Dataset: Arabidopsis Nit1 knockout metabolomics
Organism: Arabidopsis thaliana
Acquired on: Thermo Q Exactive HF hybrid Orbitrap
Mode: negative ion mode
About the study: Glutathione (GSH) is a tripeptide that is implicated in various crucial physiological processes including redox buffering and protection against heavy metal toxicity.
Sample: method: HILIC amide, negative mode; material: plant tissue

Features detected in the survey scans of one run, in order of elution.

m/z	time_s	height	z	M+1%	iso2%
337.064	520	4.6e5	-	-	-
204.051	520	4.4e5	-	-	-
293.099	520	4.4e5	-	-	-
136.990	520	4.2e5	-	-	-
146.533	521	5.7e5	-	-	-
213.078	521	5.0e5	-	-	-
271.057	521	5.5e5	-	-	-
353.037	521	5.1e5	-	-	-
286.051	521	4.0e5	-	-	-
183.970	521	3.3e5	-	-	-
245.971	521	2.8e5	-	-	-
142.014	521	2.8e5	-	-	-
316.068	522	1.8e6	-	-	-
202.035	522	1.4e6	-	-	-
175.024	522	1.3e6	-	-	-
114.055	522	5.1e5	-	-	-
132.985	522	4.4e5	-	-	-
209.030	522	4.4e5	-	-	-
321.142	522	1.3e6	-	-	-
343.124	522	8.7e5	-	-	-
161.008	522	7.2e5	-	-	-
96.044	522	7.1e5	-	-	-
178.043	522	6.0e5	-	-	-
280.104	522	5.6e5	-	-	-
286.105	522	5.5e5	-	-	-
218.067	522	5.3e5	-	-	-
217.083	522	4.9e5	-	-	-
223.028	522	4.5e5	-	-	-
219.051	522	4.0e5	-	-	-
307.115	522	2.8e5	-	-	-
516.205	522	6.7e5	1	31	-
133.041	522	4.8e5	-	-	-
179.996	522	4.1e5	-	-	-
272.066	522	4.0e5	-	-	-
116.034	522	3.6e5	-	-	-
219.098	522	3.4e5	-	-	-
165.031	522	3.4e5	-	-	-
175.085	522	3.1e5	-	-	-
255.054	522	3.0e5	-	-	-
291.036	522	2.9e5	-	-	-
306.142	522	2.8e5	-	-	-
371.166	523	6.1e5	-	-	-
208.054	524	1.9e6	-	-	-
237.084	524	1.6e6	-	-	-
248.078	524	1.4e6	1	13	-
238.065	524	1.3e6	-	-	-
278.052	524	1.2e6	-	-	-
242.052	524	7.9e5	-	-	-
190.035	524	4.4e5	-	-	-
133.007	524	4.3e5	-	-	-
259.066	524	4.2e5	-	-	-
133.019	524	4.1e5	-	-	-
239.023	524	3.4e5	-	-	-
85.028	524	2.9e5	-	-	-
194.038	524	2.9e5	-	-	-
389.145	524	7.4e5	-	-	-
604.174	524	3.0e5	1	23	-
115.003	525	2.3e6	-	-	-
556.166	525	9.7e5	1	15	-
112.984	525	3.9e5	-	-	-
91.002	525	1.8e6	-	-	-
232.046	525	1.0e6	-	-	-
477.113	525	8.1e5	1	17	-
429.105	525	4.2e5	-	-	-
299.026	525	3.2e5	-	-	-
98.024	525	2.7e5	-	-	-
234.062	526	7.1e5	1	12	-
348.058	526	3.5e5	-	-	-
500.126	526	2.9e5	-	-	-
403.055	526	2.8e5	-	-	-
275.089	526	5.1e5	-	-	-
112.984	526	4.1e5	-	-	-
254.015	527	2.9e5	-	-	-
105.018	528	1.3e6	-	-	-
219.098	528	1.2e6	-	-	-
104.034	529	3.6e6	1	4	-
113.034	529	1.4e6	-	-	-
119.034	529	8.0e5	-	-	-
114.019	529	6.7e5	-	-	-
88.039	529	3.6e5	-	-	-
319.115	529	3.2e5	-	-	-
404.105	529	3.9e6	1	14	4
239.077	529	3.7e6	1	8	1
163.060	529	3.3e6	1	7	5
193.035	529	3.3e6	-	-	-
124.983	529	3.1e6	-	-	-
387.115	529	3.0e6	1	17	-
128.034	529	2.3e6	-	-	-
267.072	529	2.3e6	1	13	-
435.136	529	2.1e6	1	16	-
89.023	529	2.1e6	-	-	-
255.106	529	2.0e6	1	8	-
101.023	529	1.9e6	1	3	-
158.045	529	1.5e6	1	6	-
188.056	529	1.3e6	-	-	-
341.109	529	1.2e6	1	13	-
401.142	529	9.4e5	-	-	-
118.050	529	9.2e5	-	-	-
71.012	529	7.3e5	-	-	-
113.023	529	6.9e5	-	-	-
507.157	529	5.6e5	1	26	-
251.077	529	5.0e5	-	-	-
278.088	529	4.7e5	-	-	-
223.046	529	4.5e5	-	-	-
473.163	529	4.2e5	-	-	-
305.065	529	4.0e5	-	-	-
74.023	529	3.6e5	-	-	-
415.157	529	3.4e5	-	-	-
403.110	529	3.3e5	-	-	-
154.998	529	3.3e5	-	-	-
303.131	529	3.2e5	-	-	-
419.141	529	3.2e5	-	-	-
465.147	529	3.0e5	-	-	-
253.057	529	3.0e5	-	-	-
377.086	529	2.9e5	-	-	-
112.984	529	7.0e5	-	-	-
85.028	529	3.1e5	-	-	-
96.044	530	4.1e5	-	-	-
171.006	530	3.4e6	1	3	-
224.077	530	1.2e6	-	-	-
100.039	530	5.5e5	-	-	-
91.002	531	2.0e6	-	-	-
199.018	531	4.1e5	-	-	-
160.061	531	3.9e5	-	-	-
175.072	531	3.3e5	-	-	-
195.060	531	3.1e5	-	-	-
201.135	532	1.9e6	1	9	-
224.068	532	5.3e5	-	-	-
291.047	532	8.6e5	1	11	-
195.061	532	4.4e5	-	-	-
217.991	532	3.4e5	-	-	-
178.017	532	3.3e5	-	-	-
228.036	533	1.5e6	-	-	-
146.965	533	1.2e6	-	-	-
358.158	533	9.3e5	-	-	-
250.018	533	8.7e5	-	-	-
331.089	533	5.8e5	-	-	-
195.000	533	4.4e5	-	-	-
212.041	533	4.1e5	-	-	-
258.047	533	3.2e5	-	-	-
346.056	533	3.4e6	1	10	-
195.040	533	3.4e5	-	-	-
165.076	533	3.1e5	-	-	-
280.029	534	4.7e5	-	-	-
170.056	534	2.8e5	-	-	-
317.055	534	3.0e6	1	12	5
164.056	535	6.9e5	1	6	-
167.996	535	3.5e5	-	-	-
406.121	535	2.4e6	1	14	4
299.100	535	2.1e6	1	10	-
509.173	535	7.3e5	1	23	-
343.125	535	6.7e5	1	16	-
389.131	535	4.5e5	1	20	-
539.184	535	3.9e5	-	-	-
254.015	535	3.4e5	-	-	-
477.147	535	2.9e5	-	-	-
243.018	536	2.5e6	-	-	-
115.003	536	1.9e6	-	-	-
217.083	536	1.6e6	1	9	-
168.981	536	1.0e6	-	-	-
469.090	536	8.8e5	1	20	10
330.068	537	4.6e5	-	-	-
433.120	537	4.3e5	1	20	-
613.161	537	3.4e5	1	30	-
76.519	537	3.2e5	-	-	-
328.059	537	3.1e5	-	-	-
78.958	538	2.2e6	-	-	-
474.059	538	8.2e5	1	21	-
104.034	538	4.8e5	-	-	-
419.024	538	4.8e5	1	16	-
249.055	538	4.6e5	-	-	-
61.987	539	4.5e6	-	-	-
101.023	539	8.9e5	-	-	-
333.023	539	2.9e5	-	-	-
78.958	539	2.0e6	-	-	-
323.029	539	1.7e6	1	9	-
363.034	539	6.2e5	1	13	-
229.083	539	3.1e5	1	8	-
370.110	539	3.0e5	-	-	-
136.032	540	8.3e5	-	-	-
374.997	540	4.3e5	1	13	-
113.034	540	1.1e6	1	3	-
566.115	540	3.0e5	-	-	-
128.034	541	2.2e6	-	-	-
410.061	541	1.6e6	1	11	2
231.932	541	9.7e5	-	-	-
187.941	541	2.9e5	-	-	-
727.196	541	2.9e5	1	29	-
485.164	541	4.8e6	1	22	4
224.067	541	2.0e6	1	10	-
507.146	541	6.1e5	1	19	-
438.137	541	5.0e5	1	18	-
60.519	541	4.5e5	-	-	-
243.075	541	4.2e5	-	-	-
113.034	542	1.2e6	1	3	-
264.060	542	3.8e5	-	-	-
91.002	543	1.9e6	-	-	-
101.023	543	9.2e5	-	-	-
276.073	543	5.1e5	1	7	-
164.056	543	4.8e5	-	-	-
